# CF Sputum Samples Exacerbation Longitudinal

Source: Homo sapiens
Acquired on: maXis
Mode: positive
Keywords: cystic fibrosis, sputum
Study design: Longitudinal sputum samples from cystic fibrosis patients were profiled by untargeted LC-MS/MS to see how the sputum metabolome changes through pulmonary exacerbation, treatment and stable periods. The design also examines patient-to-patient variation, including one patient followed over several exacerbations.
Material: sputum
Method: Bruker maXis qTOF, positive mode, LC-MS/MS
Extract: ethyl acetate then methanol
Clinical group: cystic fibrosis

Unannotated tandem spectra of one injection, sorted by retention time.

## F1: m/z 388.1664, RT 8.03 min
strong (>30%): 147.1174 345.2130 363.2256
medium (5-30%): 107.0923 137.1454 149.0233 201.0076 246.9678 266.0573 271.1356 272.8884 281.0158 285.1814 296.1813 314.2063 322.8658 334.8763 346.2149 347.1396 360.8927 365.1357 369.2353

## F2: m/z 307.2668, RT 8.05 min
strong (>30%): 95.0858 97.1010 105.0733 109.1016 110.9804 121.0990 131.0830 135.1160 140.9164 148.0832 149.1313 153.0206 157.0997 185.0973 195.9079 201.1741 221.1048 223.1722 238.1286 240.0580 257.1668 305.1581

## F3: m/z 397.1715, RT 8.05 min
strong (>30%): 147.1195 212.2146 295.2043
medium (5-30%): 107.9673 150.0490 183.1152 187.0138 189.1673 190.1650 193.0852 210.8975 230.9329 243.0677 259.9445 265.2723 274.8909 286.3488 295.3120 296.8975 299.9194 339.2907 372.8695

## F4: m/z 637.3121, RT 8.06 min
strong (>30%): 525.1865 581.2499
medium (5-30%): 161.1339 197.0460 226.9550 237.1008 239.0446 295.1185 299.1927 303.1507 352.2419 393.0901 469.1256 472.8182 479.3317 481.1853 526.1849 538.7933 582.2560 583.2447 583.2804 606.9116

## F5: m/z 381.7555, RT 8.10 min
strong (>30%): 184.1724 195.1148 212.1479 219.0617 233.2128 257.1988 262.2567 274.9371 280.2323 284.8689 285.1758 295.1963 299.1886 311.1903 312.8869 321.2443 325.2015 331.2168 337.2037 341.1825 345.3584 362.8690

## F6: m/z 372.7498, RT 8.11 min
strong (>30%): 109.1035 124.9976 132.1070 134.0286 158.9635 267.1640 285.0234 285.1789 287.2216 295.2032 303.1856 313.2066 329.9091 331.2154 370.3987
medium (5-30%): 303.8857 304.1703 314.2063 321.2086 331.2529 332.2147 365.2574

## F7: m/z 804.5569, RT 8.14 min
strong (>30%): 184.0754 339.3049 413.2708 441.2494 526.5845 621.4973 622.5382 745.4714 746.4873 804.5494
medium (5-30%): 146.9834 164.0063 239.0477 275.1880 369.2238 393.2666 414.2636 528.3625 623.5019 694.3482 778.7220 802.6372

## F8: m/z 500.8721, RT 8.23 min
strong (>30%): 158.9606 177.0106 184.0771 226.9548 267.1645 293.9182 295.2025 309.1749 323.2163 343.2019 344.6561 363.9198 411.1989 429.2546 431.1720 432.0878 432.1788 433.2014 443.1033 450.3044 451.3078 478.3323

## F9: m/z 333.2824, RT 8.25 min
strong (>30%): 93.0686 95.0858 105.0705 107.9694 109.1035 119.0882 121.1008 122.1152 123.1128 128.0645 131.0022 131.0856 135.1208 143.0839 145.0978 150.1392 160.1224 160.9798 172.1329 176.1564 178.1377 297.2611

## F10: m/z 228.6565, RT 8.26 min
strong (>30%): 98.9829 100.9928 102.0938 108.0356 122.0690 131.0063 133.1017 142.1001 149.0123 150.0612 166.9504 195.1231 217.0721 222.1014
medium (5-30%): 93.0743 110.9762 113.9924 153.0079 158.9636 175.0303 179.0419 193.0880

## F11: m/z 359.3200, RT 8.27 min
strong (>30%): 95.0869 97.1018 98.1097 103.0784 109.1020 111.1229 123.1196 151.1497 164.1057 169.0243 215.2025 265.1491 285.2889 323.2294 331.2118 341.2453 341.3080
medium (5-30%): 202.1548 213.0878 237.1131 302.9081 339.2210

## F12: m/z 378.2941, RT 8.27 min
strong (>30%): 112.0292 223.0527 245.1608
medium (5-30%): 112.9916 121.0373 131.0016 149.0174 224.0540 225.0574 246.1602 267.2793 324.2332 341.2392 359.2499
weak (<5%): 103.0250 208.1436 247.1649 249.2720 321.2148 323.2286 331.2144 342.2523

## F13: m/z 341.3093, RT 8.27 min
strong (>30%): 95.0858 97.1004 103.0816 111.0831 131.0068 137.1361 151.1505 163.1485 183.0264 200.9088 205.1983 219.2002 227.0930 241.0118 242.9250 259.1173 299.1823 321.2126 323.2379 324.2296 325.2195 339.2242

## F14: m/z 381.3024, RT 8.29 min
strong (>30%): 116.0306 131.0004 231.0569 295.2025 313.2039 321.2159 323.2297 331.2176 339.2198 341.2426 359.2539 363.2406
medium (5-30%): 112.0269 114.0264 220.1086 231.1507 265.1512 277.1161 286.1972 323.0839 340.2280 345.2389

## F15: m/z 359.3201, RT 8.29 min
strong (>30%): 95.0862 109.1039 111.1230 139.0092 162.0269 174.0574 276.1793 323.2327 339.2205 341.2428
medium (5-30%): 91.0522 97.1019 98.9790 131.0097 203.0641 205.1938 237.1131 289.1440 289.1880 321.2085 322.1974 357.2375

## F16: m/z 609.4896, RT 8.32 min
strong (>30%): 327.2325
medium (5-30%): 184.0698 197.0935 209.0835 250.2501 252.1269 256.2708 321.2265 325.2076 328.2372 343.0139 343.2056 357.2375 361.2255 390.8471 428.7187 442.3119 478.3330 506.3684 553.3784 571.4011
weak (<5%): 268.2661

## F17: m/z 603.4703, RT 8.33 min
strong (>30%): 321.2163 339.2235 340.2288 357.2342
medium (5-30%): 108.0832 139.0750 215.1850 281.2527 300.8887 301.2115 322.2176 333.1959 343.2006 343.2646 359.2538 375.0208 413.0089 413.0533 425.8185 467.1791 478.3475 527.3338

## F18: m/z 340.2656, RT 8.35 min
strong (>30%): 96.0878 97.1010 99.1156 109.1040 111.1162 121.1100 123.1190 125.1356 127.1495 129.0868 137.0592 141.1669 145.1218 150.1343 264.9385 267.2793 284.2881 285.2852 288.9681 318.9193 323.2238 338.1731

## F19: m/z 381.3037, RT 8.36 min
strong (>30%): 112.0314 131.0017 134.9957 149.0118 223.0517 323.2319 325.2374 341.2417 342.2434 359.2558 360.2507
medium (5-30%): 106.0281 109.1015 121.0355 132.0015 153.0083 169.0527 242.9219 327.2468 341.3719 363.2325 379.2141

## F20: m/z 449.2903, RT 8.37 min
strong (>30%): 329.2472 381.3003 382.3099
medium (5-30%): 249.0301 280.9658 323.2341 327.2303 327.3188 328.2376 341.2499 342.2329 345.2369 346.2318 359.2501 363.2368 387.2632 389.2239 389.2631 415.2971 425.2438 426.8130 449.2872

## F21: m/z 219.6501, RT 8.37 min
strong (>30%): 112.9904 131.0025
medium (5-30%): 95.0858 96.0878 98.9854 100.9888 114.0009 117.0231 121.0005 123.1223 132.0056 133.0305 133.9940 137.1338 149.0132 149.0803 153.0059 167.0255 169.0269 194.9036
weak (<5%): 131.0638 168.9259

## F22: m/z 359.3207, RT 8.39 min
strong (>30%): 95.0856 97.1022 109.1020 111.1184 123.1181
medium (5-30%): 96.0891 98.1057 99.0833 100.0869 109.1285 110.1034 111.0831 117.0917 124.1202 125.0955 137.1343 151.1519 195.1065 206.1871 249.2563 267.2741 339.2370

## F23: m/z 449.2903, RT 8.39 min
strong (>30%): 381.3028
medium (5-30%): 90.9838 107.9673 137.0184 166.0644 249.1557 254.1312 279.1606 284.2982 324.2297 329.2348 329.2769 330.2527 346.2114 359.2462 363.2330 374.8474 382.2942 382.3188 398.7716 447.3025 449.2959

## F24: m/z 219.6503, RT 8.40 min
strong (>30%): 131.0031 149.0122
medium (5-30%): 98.9750 100.9928 109.1020 111.1230 112.9912 116.0220 126.0657 132.0087 132.9089 133.0718 134.9934 150.0197 156.0463 167.0224 168.0244 169.0683 175.1093 175.9768

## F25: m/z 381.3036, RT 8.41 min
strong (>30%): 131.0039 324.2383 341.2393 342.2434 343.2448 359.2505
medium (5-30%): 93.0705 105.0692 109.1056 110.1057 112.0248 112.9895 113.0276 132.0067 132.9525 173.0088 209.0317 223.0563 321.2119 323.2282 339.2096 361.2520

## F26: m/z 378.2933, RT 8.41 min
strong (>30%): 112.0288 131.0008 223.0515 245.1617 323.2297 341.2406
medium (5-30%): 109.0994 110.1057 123.1133 149.0147 159.1192 208.1436 226.1497 246.1636 254.1650 267.2737 268.2719 285.2781 341.3109 342.2440 359.2506 378.2880

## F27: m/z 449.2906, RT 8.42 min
strong (>30%): 381.3059
medium (5-30%): 111.1209 225.0731 241.1539 245.0668 251.0946 292.9092 324.2332 327.2180 329.2491 332.2920 334.9091 338.1694 362.2589 363.2672 382.3053 383.3177 385.9523 404.2669 441.2327 447.2857 447.3867

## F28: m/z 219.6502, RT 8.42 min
strong (>30%): 98.9774 112.9933 131.0035 134.9379 134.9911 149.0141 170.9600
medium (5-30%): 97.0167 100.9948 103.0977 109.0994 111.1125 119.0035 126.0322 132.0110 133.0397 152.9616 153.0059 163.0748 165.9926

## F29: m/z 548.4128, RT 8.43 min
strong (>30%): 376.3970 377.3961 394.4065 530.4065
medium (5-30%): 142.0218 155.0109 166.0952 212.2378 216.8874 222.2308 241.0489 301.0027 347.2417 359.3730 390.2611 395.4087 450.3002 451.5088 465.3571 475.3653 489.3131 548.4183

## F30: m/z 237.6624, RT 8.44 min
strong (>30%): 108.0832 109.1015 122.1086 131.0025 149.9125 155.1129 161.1389 174.1126 198.9447
medium (5-30%): 97.0991 98.9737 100.9888 110.1057 112.9959 113.0911 115.0231 123.1090 135.1206 137.1314 170.0115 181.1570 200.1451

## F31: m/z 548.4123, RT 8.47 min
strong (>30%): 343.1909 376.3967 377.4026 395.4225 474.3761
medium (5-30%): 104.1106 140.9612 142.0258 165.0957 205.1226 207.9971 214.0887 220.1116 242.9250 283.1115 321.2143 345.2031 349.2788 462.8404 476.3231 530.3950 546.4033

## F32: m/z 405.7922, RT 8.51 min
strong (>30%): 184.0728 264.2741 293.1827 295.2012 311.1957 312.2023 313.2111 319.1959 321.2111 329.2017 337.2061
medium (5-30%): 167.0481 181.0250 212.1247 240.0981 247.2369 314.2120 315.2019 331.2029 337.7085 339.2242 340.2448

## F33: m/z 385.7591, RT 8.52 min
strong (>30%): 293.1815 311.1948 313.2043
medium (5-30%): 86.0948 121.1034 125.0065 163.0164 181.0260 184.0732 200.1564 211.2069 238.1132 279.9060 295.1985 296.1642 311.2430 312.1942 314.2108 315.2254 329.2017 331.2136 383.2375

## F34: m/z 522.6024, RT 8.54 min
strong (>30%): 522.6015
medium (5-30%): 109.0973 111.0789 146.9906 184.0752 263.9773 270.9849 288.9782 291.1611 293.1840 294.1810 311.1915 312.1917 322.9623 331.2218 351.3919 367.8675 371.2572 445.2047 449.3926 457.2145 478.3263

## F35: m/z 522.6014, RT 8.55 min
strong (>30%): 522.6019
medium (5-30%): 135.1183 198.9587 251.2018 258.1316 279.0376 285.0906 295.1959 310.9131 311.1937 322.8872 327.2000 329.2083 340.2881 351.3855 361.2217 386.9773 448.3554 475.2534 476.3213 478.3355 479.3354

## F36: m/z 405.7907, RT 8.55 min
strong (>30%): 293.1842 311.1908
medium (5-30%): 119.0839 137.1361 184.0776 200.9540 255.1474 277.1591 278.1640 285.7799 294.1954 295.1947 312.1922 313.2055 329.2036 330.2129 331.2155 332.2122 337.2081 339.2214 362.2596 403.2831

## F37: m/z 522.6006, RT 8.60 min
strong (>30%): 522.6041
medium (5-30%): 140.9731 158.9636 184.0779 223.1306 226.9550 240.0303 269.1404 322.1260 331.2141 350.3861 351.3796 354.2131 371.2649 411.8772 417.8277 463.4143 486.2846 490.3526 518.6319 519.3029 519.3347

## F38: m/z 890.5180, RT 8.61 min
strong (>30%): 104.1065 754.5422 755.5551 821.6177
medium (5-30%): 146.9906 237.1468 307.2986 344.0024 362.9221 390.8983 525.1789 533.3515 630.5485 682.9631 695.4785 696.4528 725.5660 755.5003 770.7619 820.6321 852.5693 884.5116

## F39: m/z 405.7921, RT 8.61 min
strong (>30%): 125.0035 175.1145 184.0736 185.0739 264.2708 293.1791 295.1992 311.1942 329.2075 330.2106 339.2252 343.1933 357.2370 366.8529
medium (5-30%): 113.1292 114.1433 271.0668 278.0544 319.2037 323.2306 337.2195 404.2749

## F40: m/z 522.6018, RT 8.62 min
strong (>30%): 522.6040
medium (5-30%): 120.9677 146.9592 149.1362 163.1460 184.0725 258.0485 270.3170 280.9224 292.0515 297.1754 313.0891 322.8443 324.1544 339.2243 339.2818 341.2984 350.3889 368.3985 420.8149 483.1868 520.4237

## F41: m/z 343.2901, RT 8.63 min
strong (>30%): 140.9618 184.0759 264.2675 265.2666 341.2543
medium (5-30%): 222.9077 240.2431 240.2709 283.0412 313.2018 341.1109

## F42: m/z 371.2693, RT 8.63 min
strong (>30%): 104.1065 135.0211 171.9998 180.9586 195.0954 231.1568 239.1431 246.7740 248.1484 252.7308 268.2954 285.1797 286.2242 296.0888 306.9220 337.2515 341.2396 352.2158 362.2665 369.2886 369.3501 369.4336

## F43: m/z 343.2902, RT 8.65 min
strong (>30%): 121.1012 184.0749 187.1145 230.9511 256.2613 264.2749 265.2853 315.3468 335.2079
medium (5-30%): 124.9976 177.1112 257.2722 327.2360

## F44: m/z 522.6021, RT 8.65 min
strong (>30%): 522.6038
medium (5-30%): 141.9578 166.0593 239.1431 240.0457 269.0881 277.2884 294.1810 322.8608 339.2939 376.8769 387.0008 499.2862 500.8127
weak (<5%): 227.0960 271.3159 390.8550 392.8879 409.8360 422.3636 436.2430 451.3016

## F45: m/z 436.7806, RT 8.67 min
strong (>30%): 236.2404 382.7607 398.2790 412.7581 415.2363 419.7704 425.3177 436.7755
medium (5-30%): 141.9910 264.2717 266.2099 273.0424 274.2446 317.1766 331.2299 337.7560 341.2469 355.7580 356.2607 365.7521 374.2620 377.2363

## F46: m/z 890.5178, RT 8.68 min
strong (>30%): 571.4677 754.5464 755.5435
medium (5-30%): 390.8629 426.3239 718.7288 724.5616 726.5986 734.7864 754.6418 755.7082 756.5671 770.1598 794.6359 808.2137 810.5980 820.6388 822.5364 836.6352 886.6476 887.4893 887.5743

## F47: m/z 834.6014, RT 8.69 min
strong (>30%): 184.0782 236.2381 264.2711 474.4720 492.4807 493.4823 777.5482
medium (5-30%): 362.2589 424.9156 474.9411 475.4633 492.7220 494.5235 553.3541 709.5277 768.6014 772.5283 774.5679 776.6045 816.5961 817.5936 818.5916

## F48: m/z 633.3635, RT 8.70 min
strong (>30%): 204.0932 226.9554 294.9598 316.0682 366.1428 633.3612
medium (5-30%): 138.0562 177.0953 188.0931 252.2691 295.9519 362.9277 422.0855 431.9348 493.3186 526.2239 542.3250 543.2882 553.3307 598.4127 598.9219 599.4091

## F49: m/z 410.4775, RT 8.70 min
strong (>30%): 410.4784
medium (5-30%): 102.0898 133.9802 140.9565 159.1945 162.9445 165.1670 180.9617 214.2547 215.2492 228.9803 242.2870 264.2723 283.0446 306.2007 311.1903 340.2294 341.2359 343.1963 362.2702 374.1850 392.2136

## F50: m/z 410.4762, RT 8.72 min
strong (>30%): 410.4751
medium (5-30%): 131.0410 153.0502 162.9458 163.0214 169.0424 181.0287 214.2587 218.1966 238.1163 239.1431 240.0335 242.2926 258.0433 264.2680 278.2204 295.2196 319.1977 321.2086 337.2113 347.3029 382.7685

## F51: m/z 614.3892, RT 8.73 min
strong (>30%): 138.0563 168.0681 186.0784 204.0889 264.2710 366.1449 520.5157
medium (5-30%): 126.0571 139.0592 144.0679 169.0698 187.0815 205.0934 247.2481 256.2676 265.2759 367.1483 502.5012 503.5068 504.5099 521.5174 539.5236

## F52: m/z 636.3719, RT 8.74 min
strong (>30%): 138.0559 633.3614 633.8682 634.3663 636.3724
medium (5-30%): 158.9711 168.0695 175.1435 226.9515 261.0262 360.8549 365.1039 381.2903 402.7397 436.9207 510.8027 553.3307 563.3423 567.4120 598.7905 619.3099 634.8611

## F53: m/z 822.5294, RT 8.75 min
strong (>30%): 184.0745 754.5406 755.5462
medium (5-30%): 146.9837 163.1104 185.0810 347.1693 413.2704 418.8779 552.3434 556.8380 571.4819 695.4818 696.4769 725.5583 752.5027 756.5520 761.5432 762.5707 818.5950 820.5101 820.6252

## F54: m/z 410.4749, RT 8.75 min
strong (>30%): 410.4765
medium (5-30%): 107.1026 109.1056 124.9986 140.9616 162.9427 179.1139 184.0725 237.1070 264.2739 270.3301 295.1923 312.2058 331.2190 339.2201 342.0636 342.2771 359.2424 362.2671 362.7552 367.2075 371.2635

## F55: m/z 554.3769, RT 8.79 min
strong (>30%): 129.9974 142.9626 337.2222 380.2651 383.2476 430.8195 461.8134 551.3522 554.3783
medium (5-30%): 104.1106 208.2125 211.0045 308.8706 331.2335 371.2112 392.7853 403.7708 406.8038 421.2437 445.3264 462.3396 498.3084

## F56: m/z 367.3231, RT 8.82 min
strong (>30%): 251.1230 252.9333 300.8925 341.2286 349.2007 359.2449 365.2423
medium (5-30%): 161.8065

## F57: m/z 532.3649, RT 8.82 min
strong (>30%): 532.3672
medium (5-30%): 133.0810 184.0725 262.9307 264.2752 267.1329 329.2463 330.2454 333.1850 371.2759 374.0887 380.2681 396.9139 399.2447 402.8584 405.2679 405.3080 444.5037 465.2056 465.2296 479.3405 529.8137

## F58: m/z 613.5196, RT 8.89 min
strong (>30%): 329.2454
medium (5-30%): 165.0197 197.0544 203.0301 204.0877 209.9506 210.0602 226.9520 259.9349 264.2686 270.2908 282.0042 289.1305 306.1554 330.2462 331.2509 333.2795 341.1661 347.2584 370.9160 372.0706 409.2319

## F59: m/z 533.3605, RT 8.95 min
strong (>30%): 138.0568 144.0640 168.0701 204.0872 264.2707 265.2683 520.5103 521.5157 531.4022
medium (5-30%): 126.0546 139.0562 187.0819 206.0957 252.2754 258.9348 265.1071 329.2552 362.9183 371.2573 469.2419 502.5112 504.5564

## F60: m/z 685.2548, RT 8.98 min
strong (>30%): 685.2534
medium (5-30%): 140.1425 184.0765 208.9425 288.9275 295.1136 313.2088 327.9420 343.0287 350.2502 353.9285 366.9101 384.8349 436.9041 481.0893 481.3905 527.8596 550.8290 572.7911 578.7795 645.3190 646.3323
